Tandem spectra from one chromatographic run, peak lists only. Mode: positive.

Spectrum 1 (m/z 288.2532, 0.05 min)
288.2539 18
227.2040 18
227.1832 4
106.0878 100
88.0771 52

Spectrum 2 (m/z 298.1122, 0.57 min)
281.1227 3
280.1180 18
277.0609 7
262.1070 8
234.1124 15
201.0446 4
166.0885 22
166.0741 11
153.0614 6
152.0567 100
136.0761 3
131.0581 3
120.0810 35
101.0611 3

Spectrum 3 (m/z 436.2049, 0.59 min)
260.0620 6
232.0773 12
231.1322 4
231.0739 97
231.0526 5
230.1256 26
229.1241 32
228.1207 100
228.0897 4
206.1413 4
166.0863 15
149.0233 17
140.0699 6
120.0810 16

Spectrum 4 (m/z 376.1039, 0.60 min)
278.0689 40
277.0659 12
260.0583 75
230.0479 62
229.1221 25
207.0341 25
201.1232 100
166.0877 20
148.0611 15
137.0609 19
120.0823 37
118.0874 20
102.0561 11
86.0969 76

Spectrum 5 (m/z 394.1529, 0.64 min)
394.1520 19
319.0834 44
278.0729 41
264.0892 51
261.0660 16
260.0578 92
242.0464 13
230.0474 100
207.0313 33
203.9979 9
190.0189 14
172.0053 18
166.0887 10
120.0823 9

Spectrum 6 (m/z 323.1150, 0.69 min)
293.1180 14
208.0374 15
207.0313 100
205.0190 26
192.0767 72
189.1265 27
187.0083 12
148.9896 41
146.9760 13
143.1180 20
139.0519 16
130.9792 35
120.0824 14
86.0978 13

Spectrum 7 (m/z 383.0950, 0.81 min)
383.0941 100
252.0727 52
249.1620 2
234.0655 3
221.0430 14
206.0686 2
188.0591 3
185.0446 15
162.0791 3
157.0852 2
140.0682 30
136.0771 3
136.0625 2
120.0824 6

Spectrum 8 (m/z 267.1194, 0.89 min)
251.0915 20
249.0912 54
244.8898 59
243.9697 21
209.0781 100
207.1020 17
183.0158 46
166.0876 32
136.0631 20
120.0818 32
116.9672 19
99.0450 22
95.0869 44
95.0506 40

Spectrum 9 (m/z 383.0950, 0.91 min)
383.0942 100
363.7258 2
252.0768 10
221.0417 16
193.9727 2
185.0449 18
184.0766 3
140.0681 51
120.0821 8
108.9206 2
104.1080 2
76.9043 1

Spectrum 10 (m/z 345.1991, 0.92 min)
327.1115 9
221.0331 11
217.1909 16
203.0222 24
185.0147 5
172.1331 37
143.1083 6
141.0719 8
140.0681 100
136.0772 6
134.1176 44
125.0975 4
107.0870 5
102.0927 6

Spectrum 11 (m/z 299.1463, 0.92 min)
299.1453 100
281.1406 6
241.1082 3
239.1288 2
203.0251 3
183.1160 2
140.0696 2
133.0869 2
119.0866 2
109.0661 2
95.0506 2
89.0608 4
87.0450 2
86.0976 1

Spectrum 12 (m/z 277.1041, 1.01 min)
261.0726 10
259.1144 67
253.8829 10
235.1729 13
221.1210 9
217.0994 9
213.9248 14
151.8940 9
149.0233 100
121.0406 9
116.0719 14
97.0660 10
84.0818 9
81.0709 15

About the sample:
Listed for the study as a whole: Homo sapiens, environmental samples
MS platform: Orbitrap (Q-Exactive)
Study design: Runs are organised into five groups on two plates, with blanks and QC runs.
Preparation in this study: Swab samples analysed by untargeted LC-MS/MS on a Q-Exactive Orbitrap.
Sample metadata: material: swab
